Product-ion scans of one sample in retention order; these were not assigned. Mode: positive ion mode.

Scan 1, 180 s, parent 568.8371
mz,intensity
213.086,8
226.118,16
228.172,8
230.113,100
231.116,14
468.244,7
568.832,4

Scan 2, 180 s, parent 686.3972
mz,intensity
120.077,5
155.089,5
195.112,6
201.114,3
205.117,3
212.142,6
229.163,3
252.069,3
252.148,4
254.114,3
266.121,12
278.148,6
298.179,6
302.143,3
323.177,6
331.152,4
334.054,3
341.172,4
363.178,6
377.217,5
413.226,7
428.209,5
428.235,5
429.215,4
430.263,6
440.248,3
442.237,4
498.948,3
527.283,4
556.308,5
573.315,4
669.378,12
670.369,11
673.355,4
682.847,7
686.399,100

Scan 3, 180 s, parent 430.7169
mz,intensity
86.093,18
120.079,14
129.102,23
182.097,12
195.149,24
208.104,18
215.135,31
216.121,28
217.129,77
218.109,14
218.137,14
230.113,61
243.131,26
244.162,14
245.126,100
246.135,26
252.130,14
263.110,28
263.129,19
313.142,12
320.154,17
338.131,12
359.203,24
371.196,15
373.228,18
376.164,16
387.215,15
389.203,13
404.219,25
415.212,14
429.166,14
430.712,16

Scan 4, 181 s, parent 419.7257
mz,intensity
213.088,7
230.112,100
231.115,8
245.129,5
337.225,5
365.220,14

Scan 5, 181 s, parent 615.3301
mz,intensity
147.076,16
173.126,23
201.120,17
212.139,14
226.119,38
235.115,26
244.129,60
246.115,10
247.143,11
248.129,24
249.125,10
259.088,9
266.113,13
278.145,28
296.165,14
302.179,9
326.190,11
340.156,13
341.182,100
342.179,32
382.180,10
395.216,23
409.234,12
447.231,15
453.235,9
461.249,11
515.770,10
526.262,12
545.273,12
555.315,21
557.336,11
558.287,9
577.293,20
578.286,10
589.760,10
615.339,16

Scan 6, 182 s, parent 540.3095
mz,intensity
183.113,7
183.148,5
195.113,4
200.140,46
201.140,6
215.137,100
216.143,18
228.133,44
229.137,5
308.201,9
316.186,15
325.185,6
537.294,6

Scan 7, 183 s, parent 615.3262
mz,intensity
115.087,19
147.076,16
173.126,59
195.108,20
201.111,14
226.086,12
231.161,12
235.111,17
243.113,14
244.127,58
245.128,13
246.127,18
248.120,57
266.122,18
276.110,12
283.149,12
296.160,15
309.202,13
323.176,12
339.199,13
340.162,19
341.176,100
342.182,18
345.165,20
374.159,14
474.201,18
491.228,12
513.287,12
516.274,21
555.322,26
556.318,30
557.287,13
577.176,22
577.292,35
578.308,14
598.292,13

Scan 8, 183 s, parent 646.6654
mz,intensity
101.070,9
104.052,10
120.082,14
195.111,18
196.104,11
216.095,11
217.075,11
226.116,11
235.118,38
236.124,10
244.131,10
266.120,24
267.120,16
269.171,7
278.150,27
280.165,7
295.170,13
296.156,13
299.169,9
323.148,10
323.173,32
331.158,26
332.175,12
351.204,12
363.176,39
364.185,12
377.221,10
411.185,16
428.212,100
429.209,12
429.231,10
526.277,10
575.269,9
628.297,13
644.001,13
645.023,10

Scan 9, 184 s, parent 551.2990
mz,intensity
86.097,5
113.113,5
183.117,7
183.150,16
200.077,5
200.137,100
201.144,21
211.139,17
212.109,5
215.134,15
224.104,5
226.114,6
228.134,78
229.141,20
250.116,27
297.071,5
306.108,5
309.197,6
316.175,6
317.137,5
326.208,58
367.157,5
404.223,5
434.199,9
434.236,5
437.732,10
438.239,11
439.246,6
449.235,6
468.201,8
501.280,8
527.500,6
535.293,9
544.289,6
549.241,5
551.297,17

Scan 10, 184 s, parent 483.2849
mz,intensity
86.096,7
98.057,7
107.050,6
120.079,12
131.052,6
171.111,6
196.070,6
197.121,4
215.139,100
216.143,8
217.136,13
230.108,6
233.097,5
245.119,5
249.159,6
251.125,5
268.174,8
284.194,5
286.135,10
308.204,11
312.197,5
313.191,4
365.258,4
373.153,4
374.167,5
392.230,6
397.110,5
409.237,8
409.708,5
410.192,4
459.238,5
481.236,5

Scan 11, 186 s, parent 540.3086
mz,intensity
173.127,5
183.150,5
200.139,40
201.142,4
211.147,5
215.138,100
216.140,20
228.134,33
229.139,5
308.197,8
316.188,14
427.251,16
428.253,6

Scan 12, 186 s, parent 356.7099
mz,intensity
120.083,7
141.098,6
146.101,5
147.069,6
155.088,7
155.106,6
169.099,5
180.075,6
181.097,10
182.097,7
183.123,4
195.091,5
197.139,4
205.110,5
216.128,4
217.129,6
218.143,6
223.120,5
228.151,5
229.154,100
230.154,31
240.099,7
240.146,48
241.144,5
243.156,4
258.149,6
268.140,5
270.116,5
276.153,4
292.178,5
302.182,6
313.193,4
336.219,5
338.153,6
338.208,6
355.180,5

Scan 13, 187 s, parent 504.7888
mz,intensity
213.086,10
226.115,16
230.112,100
231.114,10
468.251,8

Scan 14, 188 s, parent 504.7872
mz,intensity
86.094,4
116.070,6
133.064,5
146.092,5
155.080,5
169.123,4
170.135,7
198.125,4
211.140,6
213.087,15
226.117,8
230.115,100
231.117,13
235.128,4
264.099,5
290.151,4
329.180,4
332.126,4
379.248,5
390.263,6
405.252,5
416.210,5
458.354,5
468.247,6
476.696,4
492.326,4
503.160,6

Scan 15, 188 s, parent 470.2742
mz,intensity
120.077,4
217.134,20
229.153,100
230.159,16
231.154,5
245.125,16
251.139,5
254.150,5
263.137,7
360.185,7
376.207,8
393.228,5
404.727,5
405.238,5
410.243,8
411.259,5
455.243,5
467.262,5
470.274,9

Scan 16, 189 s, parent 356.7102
mz,intensity
120.081,5
181.104,5
229.154,100
230.161,11
231.156,4
240.143,10
356.705,5

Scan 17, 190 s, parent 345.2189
mz,intensity
110.070,20
116.074,32
138.063,12
178.139,15
206.940,7
212.073,10
223.151,31
225.102,8
227.095,10
229.117,19
229.153,100
230.152,65
234.087,10
240.102,17
244.127,45
249.089,19
251.144,16
252.148,10
261.132,20
287.104,8
300.976,10
324.153,16
329.143,18
342.221,6
343.202,16
343.261,13

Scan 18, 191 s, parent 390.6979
mz,intensity
115.082,6
143.117,38
149.026,6
153.030,5
171.111,100
173.111,10
173.132,11
185.160,5
191.076,6
193.093,7
197.116,6
211.109,5
225.041,7
227.109,8
227.141,5
227.179,6
239.104,5
245.132,13
247.128,5
249.086,5
261.157,7
268.058,7
285.117,12
286.113,6
287.146,6
306.159,5
310.221,6
312.174,6
339.114,6
344.187,7
348.132,7
368.087,5
373.062,5
382.172,13
383.173,10
384.176,7

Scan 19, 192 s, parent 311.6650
mz,intensity
83.049,5
103.054,4
116.069,100
117.074,9
120.081,10
136.078,16
141.098,5
153.072,4
217.017,6
217.104,4
217.131,27
229.151,6
233.132,4
235.144,14
245.113,11
245.131,10
261.135,5
263.144,14

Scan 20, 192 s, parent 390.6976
mz,intensity
100.036,15
116.069,13
120.082,24
143.115,38
148.986,12
171.113,100
172.114,15
174.126,19
184.104,16
184.155,12
191.078,13
193.094,24
195.112,10
212.151,14
217.119,12
217.138,15
230.116,15
245.129,11
249.189,15
270.142,9
285.118,11
310.144,11
320.155,9
329.112,9
329.158,11
350.069,11
357.197,13
367.164,11
382.109,10
382.159,10

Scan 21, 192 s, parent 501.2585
mz,intensity
183.150,4
213.085,9
230.113,100
231.115,10

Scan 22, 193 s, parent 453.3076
mz,intensity
116.069,18
130.026,14
133.972,12
141.007,16
148.870,14
154.166,13
162.094,21
182.101,16
183.143,27
197.075,12
201.128,20
211.133,33
211.176,36
212.182,13
213.079,15
215.139,43
216.135,32
223.148,14
226.159,19
229.154,21
233.131,12
236.099,16
239.175,31
245.127,30
249.867,19
294.189,17
302.149,16
320.157,17
324.224,13
326.211,39
334.981,14
340.219,21
340.238,22
344.191,13
437.289,17
453.308,100

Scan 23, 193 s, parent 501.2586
mz,intensity
183.148,4
213.086,7
230.113,100
231.115,13
233.126,6
252.132,5
261.122,4
337.220,5

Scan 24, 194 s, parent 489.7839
mz,intensity
173.127,28
201.125,12
226.119,16
229.154,49
326.205,100
327.206,10
328.206,5
340.162,19
341.158,9
357.188,4
453.242,22
454.243,10

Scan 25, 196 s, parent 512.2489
mz,intensity
120.083,25
166.084,24
173.125,100
200.146,24
201.123,60
202.065,27
215.137,21
216.110,26
217.124,32
226.119,35
228.134,28
230.109,27
233.064,24
252.093,24
262.147,41
269.040,20
289.155,24
299.133,23
310.111,30
313.263,31
313.694,24
316.140,23
354.164,20
365.186,21
365.229,24
396.206,21
400.207,27
401.687,31
418.189,27
427.257,21
430.214,27
440.180,22
450.236,29
461.285,25
502.285,25
512.256,74

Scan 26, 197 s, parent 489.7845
mz,intensity
86.100,4
110.075,4
116.071,10
126.053,5
171.114,5
173.131,21
198.131,7
201.121,10
203.095,7
211.138,4
226.115,24
227.120,8
229.156,58
230.151,8
241.188,8
243.113,12
244.112,5
323.132,7
326.206,100
327.209,20
328.214,8
340.162,32
341.156,12
357.155,4
392.207,5
425.257,9
426.263,5
436.223,6
439.297,4
453.245,26
454.243,14

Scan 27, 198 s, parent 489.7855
mz,intensity
116.071,12
167.112,7
171.109,4
173.126,37
183.148,6
190.097,4
199.115,5
201.124,22
208.063,5
212.141,5
220.073,7
226.115,27
227.116,5
229.153,39
230.118,6
230.149,20
292.066,5
309.216,6
323.128,5
326.153,5
326.207,100
327.178,7
327.210,26
340.164,20
341.178,5
342.179,6
357.183,7
391.218,5
409.223,8
418.711,5
447.007,6
453.241,20
454.241,5
460.213,5
476.011,5
476.254,5

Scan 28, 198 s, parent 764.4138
mz,intensity
173.127,20
201.126,14
215.139,100
226.117,60
227.122,18
230.114,32
235.114,13
243.109,13
296.164,17
303.138,13
306.177,13
323.144,17
340.157,16
341.162,26
380.160,15
391.223,18
392.193,13
418.202,13
420.223,21
425.237,21
453.239,31
466.233,16
528.292,13
529.314,25
535.284,13
541.278,32
562.265,14
632.324,13
638.306,19
646.344,14
648.350,21
653.270,13
653.366,30
654.363,14
688.355,13
764.425,26

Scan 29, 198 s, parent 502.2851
mz,intensity
102.059,14
136.075,18
173.121,44
175.138,13
179.100,14
190.123,13
199.141,13
201.127,17
211.091,13
212.100,18
215.137,100
216.141,12
218.143,12
226.115,24
228.186,13
229.152,13
230.114,43
231.095,26
237.124,12
245.109,12
264.143,17
267.093,12
268.173,13
268.200,18
313.148,17
326.214,11
339.235,13
340.165,14
348.156,16
349.164,14
355.203,11
358.060,13
368.953,13
400.723,11
453.023,14
500.188,13

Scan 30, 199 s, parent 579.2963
mz,intensity
169.097,6
207.112,7
212.101,9
229.154,100
230.110,6
230.155,22
235.138,5
238.116,4
287.134,11
309.146,6
326.176,5
343.194,6
375.194,4
419.190,5
440.250,17
441.247,6
516.217,5
570.770,5

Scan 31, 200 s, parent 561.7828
mz,intensity
116.070,5
120.078,5
136.070,8
159.079,5
198.059,7
217.135,28
218.138,7
230.113,37
231.120,5
235.143,100
236.145,15
245.129,8
263.137,84
264.138,13
336.167,6
337.224,11
347.195,6
359.206,22
360.168,5
365.215,5
373.213,6
393.190,6
399.190,6
430.728,20
431.210,14
431.240,6
456.258,6
479.264,6
501.285,7
502.247,6
507.259,12
513.757,5
518.237,5
527.287,20
528.302,17
561.779,17

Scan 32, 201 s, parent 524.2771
mz,intensity
171.147,78
172.148,16
199.142,100
200.146,7
229.154,8
242.153,6
245.111,24
246.119,9
248.101,8
266.121,5
267.106,5
282.138,5
283.141,6
296.191,5
336.160,8
342.175,7
363.182,4
364.166,4
378.141,5
379.182,5
395.152,6
398.196,10
399.213,5
411.200,5
425.209,100
425.708,39
426.211,10
429.226,6
449.245,15
450.257,5
464.256,6
476.265,5
480.262,20
508.235,22
509.242,9
524.279,12

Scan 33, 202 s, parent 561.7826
mz,intensity
116.069,5
119.050,4
120.082,12
136.075,31
137.080,6
171.145,5
183.147,9
198.048,5
213.083,5
217.133,28
230.112,69
235.143,82
236.144,14
245.123,18
246.120,8
252.091,4
263.138,100
264.139,16
292.125,5
337.221,16
338.226,6
359.201,22
360.186,10
365.232,8
405.199,5
430.718,35
431.215,17
501.277,4
502.257,6
507.272,6
512.239,5
512.312,4
519.264,5
527.287,18
528.309,7
559.305,4

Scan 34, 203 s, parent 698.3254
mz,intensity
157.102,24
171.073,30
189.089,23
195.105,29
205.108,28
212.115,25
217.084,54
229.152,91
230.112,50
230.150,44
234.088,23
235.066,39
251.135,23
252.094,25
264.157,24
288.129,31
296.163,34
306.094,29
319.172,71
346.141,28
365.175,33
367.015,24
376.247,23
433.218,23
440.248,100
444.084,24
462.246,46
463.228,23
484.230,47
537.219,29
556.229,37
576.304,40
690.402,26
695.323,23
695.475,28
696.467,24

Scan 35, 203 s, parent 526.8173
mz,intensity
116.070,15
120.081,9
155.071,11
169.135,38
171.118,13
171.147,23
181.086,11
183.131,9
186.137,12
197.130,18
199.143,25
215.136,11
217.128,20
225.083,9
229.153,100
230.126,21
239.175,16
245.133,16
247.107,9
264.170,10
268.151,10
273.156,9
283.198,9
300.191,11
309.108,9
317.089,9
337.233,9
353.245,11
360.034,10
376.225,10
382.253,11
425.714,14
449.250,11
474.259,9
478.314,12
526.817,35

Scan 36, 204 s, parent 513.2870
mz,intensity
116.067,6
167.118,7
169.130,7
171.147,23
182.078,5
195.115,5
199.108,8
199.144,34
200.147,8
217.132,27
218.126,5
227.099,6
229.120,7
240.093,5
242.145,6
244.235,6
245.114,100
246.117,20
255.178,5
258.159,9
261.158,5
294.189,5
319.683,6
342.179,17
344.173,17
355.158,7
359.207,5
393.250,5
399.237,12
400.238,5
442.248,6
455.219,5
455.279,6
456.269,8
469.225,7
486.264,5

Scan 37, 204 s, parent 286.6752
mz,intensity
86.095,38
87.101,27
120.079,11
122.028,23
132.094,29
169.130,32
197.130,100
201.152,8
217.130,12
227.177,18
228.162,22
230.833,5
262.933,14
264.072,10
270.237,14

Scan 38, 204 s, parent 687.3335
mz,intensity
86.095,26
159.122,25
172.145,24
196.109,19
200.145,16
203.052,18
212.104,22
213.122,75
217.082,37
219.093,18
229.153,100
238.015,31
244.117,18
253.127,22
257.141,16
276.124,27
292.148,38
293.131,19
316.190,17
323.163,19
324.147,18
333.125,17
365.223,20
373.157,18
409.285,18
450.313,18
453.199,30
477.190,21
519.343,23
523.212,23
569.341,19
575.270,19
638.339,18
667.341,18
685.363,38
685.415,31

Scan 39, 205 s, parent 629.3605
mz,intensity
155.084,24
173.118,20
183.144,36
184.149,22
201.110,18
205.119,23
206.070,19
211.138,32
229.160,56
231.166,22
247.128,31
249.085,20
260.090,23
266.116,24
275.134,18
280.124,18
284.144,61
288.118,19
299.172,19
300.134,18
328.222,85
329.222,19
343.195,16
344.189,28
359.202,18
373.220,33
383.209,18
386.195,16
387.223,30
401.181,27
409.246,21
427.251,16
472.249,39
511.146,16
597.353,16
629.359,100

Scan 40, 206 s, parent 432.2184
mz,intensity
117.073,7
120.018,7
120.079,100
121.085,8
166.078,6
169.096,17
185.137,5
185.163,5
199.103,10
200.119,5
201.118,8
217.121,8
223.106,79
227.103,12
228.107,8
229.115,8
229.154,5
230.143,6
232.137,6
240.015,5
242.162,5
245.128,10
253.112,5
300.176,7
316.159,10
317.176,6
325.690,5
327.160,6
328.159,7
339.078,5
347.238,6
372.200,6
374.174,9
375.172,5
397.209,11
398.206,5

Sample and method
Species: Staphylococcus aureus
MS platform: maXis
Study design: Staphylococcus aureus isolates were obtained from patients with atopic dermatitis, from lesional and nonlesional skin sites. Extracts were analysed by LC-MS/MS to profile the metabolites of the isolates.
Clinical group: atopic dermatitis
Material: bacterial isolate extract
Extract: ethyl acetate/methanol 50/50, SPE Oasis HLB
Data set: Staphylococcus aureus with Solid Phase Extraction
